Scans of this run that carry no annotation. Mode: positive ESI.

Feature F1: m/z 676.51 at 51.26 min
Ion m/z: 545.5088 544.5055 388.2506 358.2450 357.2418 307.2628 304.2992 292.2989 291.2872 290.2837 279.2872 278.2837 276.2682 265.2715 264.2683 255.2094 233.1747 184.0733 175.1326 174.1360 173.1324 157.1222
norm. int.: 3 4 4 4 9 3 3 3 19 100 9 53 8 4 19 3 7 6 18 5 29 8

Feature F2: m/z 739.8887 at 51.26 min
Ion m/z: 552.5061 551.5022 550.4908 549.4875 359.0278 344.9752 313.2731 307.2626 299.2579 299.0612 283.2626 257.2376 256.2349 255.2315 233.1746 229.2065 228.2037 227.2003 199.1691 184.0732 175.1329 157.1223
norm. int.: 36 90 39 76 10 7 26 10 8 24 10 16 74 96 17 13 60 100 10 28 35 11

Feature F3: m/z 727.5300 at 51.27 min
Ion m/z: 540.4965 539.4942 538.4908 537.4875 359.0284 314.2772 313.2730 312.2979 311.2940 307.2624 299.2572 239.2367 233.1744 227.2001 221.2259 219.1737 207.2100 184.0734 175.1330 165.1636 157.1224 151.1481
norm. int.: 2 12 52 100 2 2 7 2 5 2 6 2 5 2 2 2 2 4 10 2 4 3

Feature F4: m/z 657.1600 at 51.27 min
Ion m/z: 639.4400 505.3333 447.2921 367.2678 358.2462 357.2420 307.2624 291.2159 290.2837 278.2841 255.2096 251.1850 233.1746 227.2002 185.1324 176.1366 175.1328 174.1358 173.1324 159.1381 159.1167 157.1223
norm. int.: 4 3 4 4 6 30 7 5 8 8 4 4 26 18 11 6 57 15 100 5 4 22

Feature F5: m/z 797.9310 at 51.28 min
Ion m/z: 795.5438 737.5034 679.4595 621.4174 563.3764 537.4749 536.5415 523.4660 447.2938 367.2691 307.2628 299.0609 291.2164 278.2838 233.1744 228.2041 227.2005 225.0428 219.1743 184.0734 175.1330 167.0339
norm. int.: 30 15 11 13 11 12 21 10 11 9 38 12 13 14 58 13 71 10 10 23 100 84

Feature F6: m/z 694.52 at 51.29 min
Ion m/z: 567.3232 522.5265 511.2604 367.2688 307.2629 292.2988 291.2863 291.2163 290.2839 282.2789 279.2872 278.2840 264.2692 233.1746 227.2000 185.0769 184.0733 176.1362 175.1330 159.1380 157.1223 149.0235
norm. int.: 4 4 7 2 3 2 3 2 8 5 3 14 3 14 2 7 100 2 24 3 10 5

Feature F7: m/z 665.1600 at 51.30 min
Ion m/z: 552.5348 533.5153 532.5080 376.2513 362.2345 359.0280 296.2946 292.2997 291.2866 290.2843 280.2914 279.2872 278.2839 266.2841 265.2717 264.2683 252.2684 233.1746 227.2005 175.1328 157.1223 140.0012
norm. int.: 2 1 3 3 2 4 3 4 1 2 3 28 100 5 11 48 2 3 4 7 3 1

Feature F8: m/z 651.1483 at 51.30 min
Ion m/z: 552.5352 478.5352 378.2671 362.2366 307.2630 298.3097 282.2798 280.2950 279.2874 278.2839 266.2810 265.2717 264.2683 252.2681 234.1785 233.1746 227.1996 176.1361 175.1329 159.1375 157.1223 135.1169
norm. int.: 8 4 4 4 8 9 5 13 76 92 9 60 100 7 4 20 7 5 45 5 20 5

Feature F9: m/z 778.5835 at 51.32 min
Ion m/z: 361.0262 360.0284 359.0279 357.0677 356.0702 355.0695 307.2628 301.0593 300.0617 299.0614 287.0073 286.0097 285.0092 283.2626 255.2316 233.1745 227.2004 225.0427 223.0637 199.1691 184.0734 175.1329
norm. int.: 11 13 24 12 17 28 12 9 13 31 7 9 24 20 88 23 100 12 10 14 16 42

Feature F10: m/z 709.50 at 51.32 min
Ion m/z: 591.3599 539.4935 538.4908 537.4872 313.2732 307.2626 299.2576 296.2940 291.2151 282.2788 278.2838 233.1743 228.2038 227.2003 221.2263 184.0732 176.1362 175.1329 165.1637 157.1223 151.1480 149.0232
norm. int.: 3 8 45 100 15 8 15 4 4 6 6 14 5 29 3 14 3 29 4 13 6 4

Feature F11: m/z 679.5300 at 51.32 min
Ion m/z: 546.5225 545.5110 544.5092 511.2609 388.2504 376.2518 296.2950 293.3023 292.2986 291.2873 290.2839 280.2910 279.2873 278.2839 276.2693 266.2840 265.2719 264.2684 233.1742 191.1426 175.1329 157.1222
norm. int.: 3 2 2 3 2 4 2 2 7 18 61 2 24 100 3 2 3 15 3 1 6 2

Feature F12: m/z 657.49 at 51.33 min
Ion m/z: 563.3780 447.2913 367.2696 358.2448 357.2418 309.2271 307.2622 291.2165 290.2837 278.2844 255.2097 234.1778 233.1745 227.2005 185.1323 176.1360 175.1328 174.1357 173.1324 159.1378 159.1174 157.1223
norm. int.: 5 4 5 7 26 6 8 7 10 12 5 5 37 15 11 8 71 13 100 6 4 30

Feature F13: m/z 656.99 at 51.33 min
Ion m/z: 505.3322 447.2943 367.2698 358.2455 357.2421 307.2631 291.2171 290.2831 278.2839 255.2097 251.1845 234.1774 233.1745 227.2004 185.1324 176.1360 175.1328 174.1358 173.1324 159.1379 159.1172 157.1223
norm. int.: 4 5 6 7 29 10 9 11 12 6 6 5 36 16 12 8 79 14 100 8 4 31

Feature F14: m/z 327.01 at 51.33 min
Ion m/z: 176.9890 174.9921 133.0860 116.9950 98.9846 97.1017 89.0603 85.1018 83.0861 71.0863 69.0706
norm. int.: 2 10 1 1 100 1 3 1 2 1 1

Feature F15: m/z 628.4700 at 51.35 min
Ion m/z: 571.3777 527.3885 487.3202 462.3077 461.3049 432.2605 431.2582 376.2502 359.0287 357.0688 356.0697 355.0694 299.0612 285.0095 279.2872 278.2839 264.2683 233.1744 228.2037 227.2004 223.0634 175.1329
norm. int.: 13 11 9 9 26 8 20 8 9 8 10 20 16 15 15 100 41 18 7 50 8 39

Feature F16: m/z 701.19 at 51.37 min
Ion m/z: 679.4603 621.4185 605.5311 604.5266 603.5151 602.5114 563.3755 359.0282 355.0696 307.2628 299.0615 291.2160 285.0094 278.2838 233.1746 227.2004 225.0429 223.0637 184.0733 176.1362 175.1329 157.1223
norm. int.: 11 12 13 32 15 24 10 31 30 20 27 12 23 13 52 21 12 12 12 10 100 35

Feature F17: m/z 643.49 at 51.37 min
Ion m/z: 621.4178 563.3749 505.3347 447.2920 307.2626 292.2980 291.2873 291.2170 290.2839 282.2789 279.2872 278.2839 270.2785 265.2722 264.2684 233.1746 227.2002 176.1364 175.1329 159.1379 157.1223 133.0860
norm. int.: 6 5 5 5 5 6 18 7 74 5 20 100 6 4 19 23 5 4 51 5 21 6

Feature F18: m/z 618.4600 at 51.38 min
Ion m/z: 572.5353 563.3765 505.3333 474.4655 447.2919 367.2672 309.2261 307.2625 291.2168 264.2680 255.2308 251.1850 234.1781 233.1743 227.2005 176.1360 175.1329 173.1172 159.1379 157.1222 149.0233 133.0861
norm. int.: 5 7 6 5 8 5 6 6 10 8 6 7 5 40 30 10 100 6 8 45 5 12

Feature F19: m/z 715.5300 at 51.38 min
Ion m/z: 645.6133 524.4747 505.3324 367.2682 307.2626 291.2148 290.2848 264.2675 234.1774 233.1743 227.2004 225.0427 185.0771 184.0732 176.1360 175.1328 173.1173 159.1378 157.1222 149.0232
norm. int.: 2 1 2 2 4 2 1 1 2 11 11 1 3 100 2 21 1 2 8 5

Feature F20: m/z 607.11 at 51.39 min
Ion m/z: 563.3756 551.3293 496.2681 495.2657 480.2729 479.2718 439.2010 367.2686 309.2273 291.2164 257.2397 256.2353 255.2317 233.1747 228.2040 227.2003 176.1363 175.1329 159.1382 157.1223 135.1172 133.0861
norm. int.: 2 3 7 18 2 9 5 3 3 3 2 20 100 15 3 19 3 36 3 16 3 5

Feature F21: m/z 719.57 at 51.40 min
Ion m/z: 551.5033 549.4870 325.2731 307.2620 290.2843 285.2691 284.2661 283.2627 278.2833 256.2350 255.2315 233.1747 228.2036 227.2003 200.1725 199.1691 185.0767 184.0733 175.1328 157.1222 151.1483 149.1326
norm. int.: 2 23 2 2 2 2 22 100 3 6 33 5 5 33 10 83 3 26 12 4 2 1

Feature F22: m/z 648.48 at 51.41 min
Ion m/z: 552.5343 532.5057 509.4575 378.2642 376.2504 362.2350 307.2617 298.3101 296.2950 292.2989 291.2160 282.2777 280.2946 279.2872 278.2838 266.2781 265.2715 264.2682 255.2316 252.2678 233.1745 227.2004
norm. int.: 2 1 1 1 4 3 2 1 2 2 2 2 3 22 100 1 15 73 1 3 6 3

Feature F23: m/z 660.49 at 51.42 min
Ion m/z: 388.2514 376.2513 296.2941 292.2982 291.2870 290.2837 279.2882 278.2837 276.2684 265.2715 264.2682 233.1743 175.1327 173.1319 157.1221 140.0009
norm. int.: 2 3 1 6 22 90 2 100 3 4 18 4 7 3 2 1

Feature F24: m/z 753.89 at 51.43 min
Ion m/z: 737.5032 679.4606 621.4177 565.5181 564.5073 563.5026 563.3775 537.4878 505.3347 447.2919 389.2502 367.2670 313.2730 307.2627 291.2165 233.1746 227.2001 184.0733 176.1361 175.1329 159.1380 157.1222
norm. int.: 12 13 13 21 13 28 12 13 15 16 11 8 20 26 10 50 45 76 11 100 11 41

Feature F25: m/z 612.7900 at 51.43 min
Ion m/z: 357.0674 356.0710 355.0693 326.3414 300.0632 299.0608 291.2156 287.0067 286.0094 285.0092 264.2682 239.0947 233.1744 227.2002 225.0419 223.0631 176.1361 175.1328 159.1378 157.1223 149.0231 133.0858
norm. int.: 10 14 25 19 13 28 10 9 10 24 49 9 40 48 11 8 9 100 9 35 9 15

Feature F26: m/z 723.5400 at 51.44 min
Ion m/z: 552.5048 551.5018 550.4906 549.4880 538.4888 537.4865 535.4719 313.2729 307.2625 299.2568 291.2136 284.2660 283.2613 278.2837 255.2312 233.1743 227.1999 200.1729 199.1689 176.1367 175.1328 157.1222
norm. int.: 18 36 31 60 10 24 17 39 21 15 10 26 20 15 11 50 17 14 26 11 100 40

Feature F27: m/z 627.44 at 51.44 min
Ion m/z: 572.3813 571.3783 528.3936 527.3877 487.3197 462.3070 461.3040 449.3042 432.2603 431.2572 375.1947 355.0693 299.0613 285.0091 278.2836 264.2682 233.1746 227.2003 223.0633 175.1327 157.1222 149.0231
norm. int.: 18 32 18 31 22 41 100 27 22 76 16 27 22 25 85 27 20 70 14 48 21 14

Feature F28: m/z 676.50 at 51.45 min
Ion m/z: 544.5078 388.2507 357.2414 308.2934 291.2871 290.2837 279.2871 278.2837 276.2684 272.2568 265.2718 264.2682 256.2359 255.2316 233.1745 228.2035 227.2002 184.0731 175.1326 174.1357 173.1323 157.1219
norm. int.: 4 4 4 2 20 100 6 25 2 2 3 18 3 14 4 3 12 2 8 3 13 3

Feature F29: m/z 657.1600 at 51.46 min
Ion m/z: 621.4175 563.3794 505.3371 447.2942 367.2678 358.2450 357.2421 307.2626 291.2166 290.2836 278.2834 255.2095 234.1788 233.1745 227.2001 185.1324 176.1360 175.1329 174.1357 173.1324 159.1378 157.1223
norm. int.: 5 6 5 5 6 7 26 10 7 9 13 5 4 33 14 12 7 71 12 100 7 29

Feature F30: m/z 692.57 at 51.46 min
Ion m/z: 290.2840 278.2836 256.2349 255.2316 233.1740 228.2038 227.2003 185.0767 184.0733 175.1328
norm. int.: 2 3 5 28 1 4 26 6 100 2

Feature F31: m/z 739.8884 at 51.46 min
Ion m/z: 552.5056 551.5018 550.4908 549.4876 359.0280 313.2733 307.2622 299.2578 299.0615 285.2691 284.2661 283.2628 256.2348 255.2317 233.1745 228.2041 227.2004 200.1725 199.1692 184.0733 175.1329 157.1222
norm. int.: 29 62 53 100 13 23 6 9 23 13 53 66 12 16 13 10 18 34 64 26 27 9

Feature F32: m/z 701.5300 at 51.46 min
Ion m/z: 679.4604 605.5307 604.5270 603.5148 602.5115 518.3560 505.3346 359.0279 355.0697 307.2628 299.0615 291.2161 285.0095 278.2840 233.1746 227.2004 225.0428 184.0734 176.1363 175.1329 157.1223 149.0234
norm. int.: 10 24 62 19 31 10 9 26 29 19 21 12 22 11 51 17 9 11 11 100 38 10

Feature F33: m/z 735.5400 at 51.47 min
Ion m/z: 551.5037 313.2746 307.2629 284.2662 283.2628 256.2345 255.2316 233.1748 228.2038 227.2004 200.1725 199.1692 184.0736 175.1329 157.1222
norm. int.: 1 1 1 14 100 3 22 2 3 23 8 79 1 4 2

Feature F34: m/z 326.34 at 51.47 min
Ion m/z: 326.3414 174.9921 149.1325 135.1168 133.0860 121.1014 116.9950 111.1171 109.1015 102.1281 102.0917 98.9846 97.1017 96.0813 95.0861 89.0603 88.0762 85.1017 83.0861 81.0704 71.0862 69.0706
norm. int.: 44 12 2 2 2 1 1 2 1 1 1 100 3 1 2 6 2 3 4 2 3 3

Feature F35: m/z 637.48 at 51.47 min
Ion m/z: 621.4174 563.3777 505.3324 447.2930 389.2520 326.3412 309.2257 307.2627 291.2163 282.2784 233.1745 227.1999 223.0631 177.1116 176.1365 175.1329 173.1325 171.1019 159.1382 157.1223 149.0233 133.0860
norm. int.: 9 7 8 8 7 6 7 8 9 9 42 7 9 7 11 100 7 9 10 42 23 20

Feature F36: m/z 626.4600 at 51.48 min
Ion m/z: 572.3828 571.3771 527.3876 487.3198 462.3079 461.3047 449.3047 432.2605 431.2578 375.1945 355.0687 299.0613 285.0094 282.2788 278.2837 271.2829 270.2788 264.2682 233.1741 227.2003 175.1330 157.1221
norm. int.: 17 34 30 27 32 100 27 18 77 20 24 21 19 20 64 14 22 27 16 49 46 15

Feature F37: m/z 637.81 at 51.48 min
Ion m/z: 621.4178 563.3798 505.3329 447.2956 367.2682 309.2270 307.2628 291.2161 282.2783 238.2522 233.1745 226.2531 223.0637 176.1363 175.1329 173.1324 171.1015 167.0337 159.1378 157.1223 149.0234 133.0859
norm. int.: 7 8 9 9 8 8 11 9 9 9 44 8 11 10 100 8 10 6 8 46 27 22

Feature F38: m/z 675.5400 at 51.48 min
Ion m/z: 546.5229 544.5071 388.2514 358.2456 357.2419 292.2984 291.2880 290.2837 279.2869 278.2838 276.2686 264.2682 256.2350 255.2316 233.1743 228.2038 227.2003 185.1326 175.1327 174.1359 173.1324 157.1223
norm. int.: 3 4 3 2 6 2 3 100 5 37 2 17 9 52 5 9 51 2 11 3 22 4

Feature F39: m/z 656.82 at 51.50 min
Ion m/z: 621.4178 505.3332 367.2672 358.2440 357.2421 309.2263 307.2629 291.2174 290.2834 278.2839 255.2098 251.1855 234.1780 233.1746 227.2006 185.1323 176.1360 175.1329 174.1356 173.1324 159.1376 157.1224
norm. int.: 7 6 7 6 27 5 10 8 12 17 6 5 4 38 17 11 9 85 11 100 8 34

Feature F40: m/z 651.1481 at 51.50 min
Ion m/z: 552.5326 538.5191 378.2675 362.2354 307.2624 298.3102 291.2153 282.2789 280.2969 279.2872 278.2838 266.2806 265.2716 264.2681 255.2313 252.2681 233.1744 227.2002 176.1363 175.1328 159.1379 157.1222
norm. int.: 6 6 5 5 11 7 6 9 12 50 60 9 44 100 5 11 31 10 8 64 7 25

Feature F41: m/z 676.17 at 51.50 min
Ion m/z: 546.5242 544.5096 388.2510 357.2423 292.2990 291.2870 290.2838 279.2874 278.2839 276.2682 265.2722 264.2683 256.2350 255.2316 233.1738 228.2038 227.2003 184.0731 175.1327 174.1358 173.1323 157.1222
norm. int.: 3 4 4 4 2 16 100 6 34 2 2 18 15 71 4 11 68 2 9 2 13 4

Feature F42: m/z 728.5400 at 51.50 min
Ion m/z: 540.4962 539.4941 538.4908 537.4872 359.0287 313.2728 309.2773 307.2628 299.2577 299.0614 291.2154 285.0096 236.1490 233.1744 227.2003 225.0423 223.0632 184.0732 176.1364 175.1329 157.1221 151.1479
norm. int.: 3 14 57 100 4 8 2 7 8 2 3 3 2 12 3 3 4 32 2 25 9 4

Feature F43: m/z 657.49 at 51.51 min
Ion m/z: 621.4160 563.3723 460.3617 447.2940 367.2663 358.2439 357.2420 309.2270 307.2626 291.2163 290.2838 278.2838 234.1781 233.1745 227.2003 185.1325 176.1363 175.1328 174.1358 173.1324 159.1377 157.1222
norm. int.: 5 6 6 5 6 7 28 5 10 9 11 20 5 37 17 12 11 90 16 100 8 33

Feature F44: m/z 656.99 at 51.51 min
Ion m/z: 563.3779 447.2907 367.2684 358.2459 357.2420 309.2267 307.2627 291.2161 290.2835 278.2840 255.2100 251.1849 234.1779 233.1746 227.2004 185.1325 176.1362 175.1328 174.1358 173.1323 159.1376 157.1222
norm. int.: 5 5 7 8 27 6 13 9 13 17 6 6 8 43 17 12 9 90 12 100 9 38

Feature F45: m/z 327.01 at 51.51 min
Ion m/z: 176.9888 174.9921 133.0860 121.1013 116.9951 111.1171 98.9846 97.1016 95.0860 89.0603 85.1017 83.0861 81.0705 71.0863 69.0706
norm. int.: 2 10 1 1 1 1 100 2 1 4 2 2 1 2 2

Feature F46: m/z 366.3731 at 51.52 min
Ion m/z: 149.1324 135.1169 123.1171 121.1015 114.0918 111.1171 109.1015 107.0858 101.0602 100.0761 97.1017 95.0861 93.0704 85.1018 83.0861 81.0705 71.0863 69.0706 67.0550 59.0500 57.0707 55.0551
norm. int.: 27 37 29 39 24 38 52 26 26 21 82 78 23 41 100 68 61 98 30 33 86 27

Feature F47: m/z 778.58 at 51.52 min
Ion m/z: 605.5612 424.2817 406.2714 360.0287 359.0280 357.0677 356.0702 355.0696 311.2940 307.2628 300.0621 299.0613 285.0092 270.2789 255.2316 252.2684 233.1746 227.2004 225.0426 184.0733 175.1329 171.1379
norm. int.: 15 15 14 8 21 8 12 25 100 8 8 24 18 18 37 29 16 42 9 16 30 62

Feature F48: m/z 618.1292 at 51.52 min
Ion m/z: 572.5396 563.3744 474.4684 447.2925 367.2672 309.2272 307.2625 291.2155 264.2681 255.2317 251.1855 234.1778 233.1743 227.2004 176.1363 175.1329 173.1174 159.1380 158.1256 157.1223 135.1170 133.0859
norm. int.: 7 6 11 5 6 6 7 11 15 6 7 5 39 22 10 100 5 10 5 38 5 11

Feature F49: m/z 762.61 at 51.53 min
Ion m/z: 575.5033 359.0276 355.0703 343.3023 342.2999 328.2838 312.2972 311.2930 310.2816 309.2784 307.2636 299.0606 285.0094 255.2317 233.1743 227.2003 200.1725 199.1692 184.0733 175.1330 171.1379
norm. int.: 3 1 1 1 6 1 1 7 22 100 1 2 1 4 2 6 13 97 4 4 5

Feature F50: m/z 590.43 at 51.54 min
Ion m/z: 588.4445 573.5369 572.5394 480.2742 479.2714 449.4016 423.2095 357.3512 307.2628 291.2299 257.2380 256.2350 255.2316 251.1854 247.2055 237.2209 233.1745 227.2007 219.2107 176.1366 175.1329 163.1477
norm. int.: 2 3 2 5 18 3 3 2 2 2 2 19 100 2 2 2 11 6 3 2 22 2

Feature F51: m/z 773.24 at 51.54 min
Ion m/z: 599.4474 597.4310 587.4456 585.4291 383.2144 365.2112 361.2173 352.1946 351.1960 349.2167 342.3016 340.2843 307.2629 299.0612 291.2174 278.2849 234.1782 233.1745 225.0432 184.0733 176.1364 175.1329
norm. int.: 14 14 14 11 10 30 12 8 25 15 8 10 31 11 13 9 8 47 9 54 11 100

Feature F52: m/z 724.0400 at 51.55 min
Ion m/z: 621.4205 563.3777 552.5037 551.5017 550.4903 549.4877 537.4877 535.4724 505.3333 447.2897 389.2496 313.2733 307.2625 299.2575 278.2838 255.2319 233.1746 227.2006 176.1362 175.1329 157.1224 151.1479
norm. int.: 6 7 7 20 11 12 100 5 6 5 4 19 9 10 5 5 20 7 5 40 16 5

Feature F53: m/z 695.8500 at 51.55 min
Ion m/z: 679.5959 679.4611 511.2624 291.2876 290.2840 279.2859 278.2838 264.2667 257.2387 256.2350 255.2316 233.1745 229.2064 228.2038 227.2003 186.0779 185.0767 184.0733 175.1329 162.1124 157.1225
norm. int.: 3 1 1 1 6 3 18 1 9 72 97 5 8 59 100 1 11 57 11 3 4

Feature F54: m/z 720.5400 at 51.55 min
Ion m/z: 563.3719 550.4907 549.4876 325.2734 313.2747 307.2621 291.2154 284.2663 283.2627 278.2830 256.2351 255.2315 233.1744 228.2038 227.2003 200.1725 199.1692 184.0732 175.1329 157.1223 151.1482 149.0231
norm. int.: 4 15 45 5 5 7 5 21 100 7 8 42 21 8 42 12 79 42 38 14 4 8

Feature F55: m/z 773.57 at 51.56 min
Ion m/z: 599.4450 597.4302 587.4438 585.4338 365.2112 361.2173 359.0276 355.0693 351.1955 349.2166 342.2993 340.2837 307.2628 299.0613 291.2159 290.2831 233.1747 227.2006 225.0428 184.0734 176.1358 175.1329
norm. int.: 13 12 13 11 30 11 11 14 24 16 11 12 27 12 11 12 48 9 11 45 9 100

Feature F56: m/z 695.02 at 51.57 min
Ion m/z: 278.2835 257.2385 256.2349 255.2315 233.1741 229.2061 228.2039 227.2003 185.0772 184.0733 175.1331 157.1224
norm. int.: 1 3 30 100 1 4 24 99 2 27 3 1

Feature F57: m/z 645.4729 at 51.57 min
Ion m/z: 621.4181 563.3751 505.3329 447.2935 376.2506 307.2613 296.2948 292.2984 291.2872 290.2837 283.2625 279.2874 278.2838 265.2721 264.2683 233.1742 227.2001 176.1359 175.1329 157.1221 149.0236 135.1168
norm. int.: 3 3 4 3 5 4 2 2 5 6 3 21 100 3 23 10 7 3 26 11 2 2

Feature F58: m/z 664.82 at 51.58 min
Ion m/z: 532.5067 495.2663 439.2044 376.2513 359.0276 296.2943 292.2989 291.2870 290.2831 280.2907 279.2872 278.2839 267.2876 266.2841 265.2715 264.2683 252.2678 233.1746 227.2000 175.1328 157.1221 140.0012
norm. int.: 1 1 2 4 3 3 4 2 2 3 28 100 1 4 4 25 1 4 4 9 4 1

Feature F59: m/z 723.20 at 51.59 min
Ion m/z: 552.5059 551.5016 550.4905 549.4872 537.4875 327.2884 314.2770 313.2733 307.2626 299.2569 284.2658 283.2625 278.2837 256.2352 255.2313 233.1743 227.2001 199.1688 176.1364 175.1328 159.1380 157.1222
norm. int.: 23 76 43 75 16 14 13 53 19 22 13 22 22 13 41 45 42 20 12 100 12 44

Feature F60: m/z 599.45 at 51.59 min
Ion m/z: 563.3754 527.3644 505.3323 471.3014 469.2852 447.2934 415.2391 309.2270 307.2625 291.2166 255.2310 251.1847 234.1780 233.1744 227.2006 176.1362 175.1328 173.1174 159.1381 157.1221 149.0232 133.0860
norm. int.: 8 43 7 91 10 6 15 6 7 9 7 7 7 40 7 10 100 6 9 48 11 11

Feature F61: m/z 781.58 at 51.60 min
Ion m/z: 509.4577 403.2262 401.2112 313.3005 312.2969 311.2939 307.2628 299.0610 283.2625 278.2827 256.2350 255.2315 233.1742 228.2038 227.2003 199.1691 184.0732 179.1070 176.1364 175.1329 172.1412 171.1378
norm. int.: 2 3 3 3 26 100 6 3 5 4 6 27 11 6 32 3 3 3 3 23 8 69

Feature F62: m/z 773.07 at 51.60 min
Ion m/z: 621.4179 599.4448 597.4305 587.4409 585.4298 563.3766 383.2134 369.2049 365.2094 361.2151 351.1956 349.2165 342.2995 340.2844 307.2629 291.2166 251.1851 233.1745 227.2005 184.0733 176.1361 175.1329
norm. int.: 8 8 9 10 12 6 8 7 15 8 19 12 9 10 22 10 9 46 8 40 8 100

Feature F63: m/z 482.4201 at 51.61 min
Ion m/z: 464.4092 283.2628 227.2003 135.1169 123.1170 122.0813 121.1013 109.1015 107.0859 104.0710 97.1017 95.0860 89.0602 87.0446 83.0861 81.0705 71.0863 69.0706 67.0550 59.0499 57.0707 57.0343
norm. int.: 33 65 76 26 29 81 36 52 20 85 22 82 26 23 30 76 25 27 31 100 31 27

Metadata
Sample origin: Theonella swinhoei
Instrument: Q Exactive
Study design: Extracts of Theonella swinhoei (white chemotype) sponges from Israel and Japan were analysed by LC-MS to study production of theonellamide peptides. Runs cover whole sponge, separated cell fractions and different extraction or acquisition settings.
Preparation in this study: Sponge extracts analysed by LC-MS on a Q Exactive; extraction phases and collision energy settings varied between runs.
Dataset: Theonella swinhoei (white chemotype)
